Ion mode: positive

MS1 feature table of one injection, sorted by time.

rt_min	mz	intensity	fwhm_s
18.12	296.871	4.5e1	6
18.12	285.885	4.1e1	2
18.12	444.755	3.9e1	4
18.12	142.246	3.2e1	17
18.12	746.488	3.0e1	7
18.13	544.648	3.6e1	9
18.13	666.553	3.6e1	5
18.13	626.585	3.0e1	6
18.14	387.830	3.4e1	3
18.15	263.863	7.1e1	6
18.15	145.927	5.4e1	11
18.15	247.854	4.1e1	6
18.15	398.738	3.6e1	4
18.15	696.535	3.2e1	5
18.15	250.853	3.1e1	8
18.16	342.802	4.2e1	8
18.16	343.806	3.9e1	9
18.16	400.744	4.8e1	5
18.16	341.808	4.4e1	8
18.16	663.563	3.4e1	3
18.17	256.849	1.2e2	12
18.17	399.738	6.4e1	15
18.17	485.733	5.0e1	4
18.17	407.746	4.9e1	5
18.17	409.747	4.1e1	5
18.17	345.808	3.4e1	6
18.18	378.829	5.3e1	6
18.18	548.638	3.2e1	5
18.19	144.977	4.2e1	5
18.19	343.801	4.1e1	4
18.19	154.999	3.2e1	4
18.19	343.886	3.1e1	4
18.20	383.830	1.1e2	3
18.20	401.742	7.6e1	13
18.20	306.864	5.2e1	5
18.20	244.863	4.6e1	6
18.20	118.944	3.5e1	5
18.20	398.747	3.2e1	6
18.20	144.982	3.1e1	12
18.21	131.974	3.4e1	8
18.21	304.886	4.6e1	7
18.21	345.805	4.1e1	11
18.21	439.760	4.0e1	5
18.22	386.831	8.8e1	35
18.22	261.853	8.0e1	13
18.22	445.758	3.5e1	4
18.23	377.832	5.4e1	13
18.23	486.730	3.3e1	4
18.24	347.896	3.6e1	7
18.24	345.889	3.3e1	11
18.24	397.741	3.2e1	7
18.25	263.858	6.8e1	4
18.25	379.833	5.6e1	14
18.25	339.808	4.3e1	9
18.25	178.987	3.7e1	16
18.25	277.858	3.3e1	3
18.25	441.765	3.1e1	4
18.26	296.868	4.4e1	6
18.26	406.744	3.9e1	6
18.26	400.738	3.5e1	6
18.26	285.840	3.0e1	5
18.27	487.733	6.2e1	11
18.27	546.643	3.1e1	10
18.29	485.733	6.0e1	22
18.29	388.828	5.9e1	6
18.29	344.806	4.5e1	12
18.29	297.868	4.4e1	5
18.29	486.737	4.3e1	5
18.29	112.955	3.9e1	6
18.29	185.980	3.4e1	7
18.29	444.742	3.2e1	3
18.30	385.832	8.8e1	32
18.30	255.848	6.2e1	14
18.30	490.735	5.7e1	8
18.30	263.862	5.5e1	6
18.30	156.967	4.5e1	6
18.30	244.865	3.3e1	3
18.31	259.852	1.2e2	7
18.31	149.932	5.3e1	22
18.31	341.802	4.7e1	8
18.31	488.738	4.6e1	6
18.31	294.868	3.9e1	9
18.31	442.756	3.7e1	4
18.32	486.725	4.2e1	4
18.32	399.739	3.9e1	4
18.32	108.960	3.2e1	7
18.32	147.935	5.9e1	6
18.32	296.864	4.1e1	8
18.32	448.745	3.9e1	6
18.32	289.873	3.7e1	3
18.32	340.809	3.5e1	15
18.33	401.741	4.8e1	12
18.33	387.825	3.5e1	4
18.34	384.831	1.1e2	22
18.34	253.848	6.8e1	5
18.34	489.730	6.1e1	5
18.34	301.851	4.8e1	4
18.34	297.075	3.7e1	8
18.34	142.991	3.2e1	4
18.35	337.805	3.0e1	7
